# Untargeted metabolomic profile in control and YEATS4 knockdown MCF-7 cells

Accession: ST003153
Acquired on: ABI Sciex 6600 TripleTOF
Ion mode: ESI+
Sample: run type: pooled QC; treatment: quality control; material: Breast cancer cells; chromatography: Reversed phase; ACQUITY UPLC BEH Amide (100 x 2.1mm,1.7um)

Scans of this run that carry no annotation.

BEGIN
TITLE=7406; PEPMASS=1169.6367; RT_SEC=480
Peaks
[184.0795, 51]
[188.0766, 25]
[218.1266, 25]
[772.8571, 51]
[1035.4253, 76]
[1035.6967, 51]
[1035.8459, 51]
[1104.7988, 51]
[1116.5266, 51]
[1169.6398, 1000]
END

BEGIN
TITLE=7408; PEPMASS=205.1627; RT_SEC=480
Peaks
[55.0568, 291]
[60.0833, 1000]
[71.0529, 388]
[74.0260, 388]
[83.0532, 757]
[84.0835, 783]
[100.0773, 827]
[110.0677, 388]
[128.0785, 291]
[130.1288, 388]
END

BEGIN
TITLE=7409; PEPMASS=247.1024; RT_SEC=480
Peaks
[56.0498, 29]
[57.0357, 21]
[84.0474, 21]
[94.0414, 29]
[119.0382, 21]
[136.0675, 1000]
[148.0668, 79]
[174.0829, 21]
[190.0767, 29]
[230.0711, 29]
END

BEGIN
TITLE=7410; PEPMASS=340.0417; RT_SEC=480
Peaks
[71.0754, 62]
[81.0368, 41]
[84.0500, 41]
[86.0994, 437]
[136.0658, 147]
[218.9265, 62]
[236.9409, 82]
[262.9475, 1000]
[280.9668, 103]
[322.0342, 177]
END

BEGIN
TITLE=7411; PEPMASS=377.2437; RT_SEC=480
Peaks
[58.0667, 99]
[100.0815, 247]
[101.0808, 198]
[117.1035, 148]
[119.1088, 99]
[128.0897, 99]
[171.1085, 148]
[228.1757, 148]
[262.9475, 148]
[377.2387, 1000]
END

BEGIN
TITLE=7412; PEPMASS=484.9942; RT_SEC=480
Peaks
[84.0835, 500]
[86.1007, 250]
[97.0303, 1000]
[101.0864, 250]
[136.0642, 250]
[178.0361, 250]
[184.0815, 250]
[352.2595, 500]
[356.0839, 500]
[377.2469, 750]
END

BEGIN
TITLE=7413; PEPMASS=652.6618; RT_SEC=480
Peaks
[86.0994, 136]
[97.0331, 136]
[136.0707, 204]
[179.0557, 136]
[184.0796, 136]
[308.1055, 1000]
[348.0780, 272]
[428.0584, 136]
[485.2905, 272]
[542.0802, 136]
END

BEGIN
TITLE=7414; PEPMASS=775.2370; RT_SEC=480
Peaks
[70.0648, 333]
[86.0968, 333]
[120.0863, 666]
[256.0855, 666]
[274.1024, 1000]
[484.1333, 1000]
[550.1594, 1000]
[646.1820, 666]
[739.2327, 666]
[757.2194, 1000]
END

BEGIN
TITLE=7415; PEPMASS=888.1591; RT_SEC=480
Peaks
[130.8577, 83]
[160.0623, 83]
[308.1030, 608]
[546.2109, 166]
[547.2361, 166]
[712.1160, 1000]
[775.0662, 166]
[775.2267, 166]
[826.2143, 166]
[869.9368, 166]
END

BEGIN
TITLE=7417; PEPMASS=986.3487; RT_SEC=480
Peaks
[184.0777, 87]
[216.1014, 87]
[457.7279, 87]
[568.2545, 87]
[594.0965, 87]
[628.3198, 87]
[775.3989, 174]
[888.8070, 174]
[889.1631, 261]
[986.3539, 1000]
END

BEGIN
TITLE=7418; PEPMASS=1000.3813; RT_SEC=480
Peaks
[86.0941, 333]
[184.0758, 333]
[222.0818, 333]
[263.1777, 333]
[347.8316, 333]
[368.1608, 333]
[450.4388, 333]
[456.1687, 333]
[974.2886, 667]
[986.3583, 1000]
END

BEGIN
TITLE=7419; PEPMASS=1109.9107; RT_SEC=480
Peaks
[240.1120, 17]
[924.2045, 33]
[1000.2128, 66]
[1000.3995, 33]
[1000.5328, 50]
[1000.8441, 33]
[1106.8461, 33]
[1107.0378, 33]
[1107.6646, 33]
[1109.9060, 1000]
END
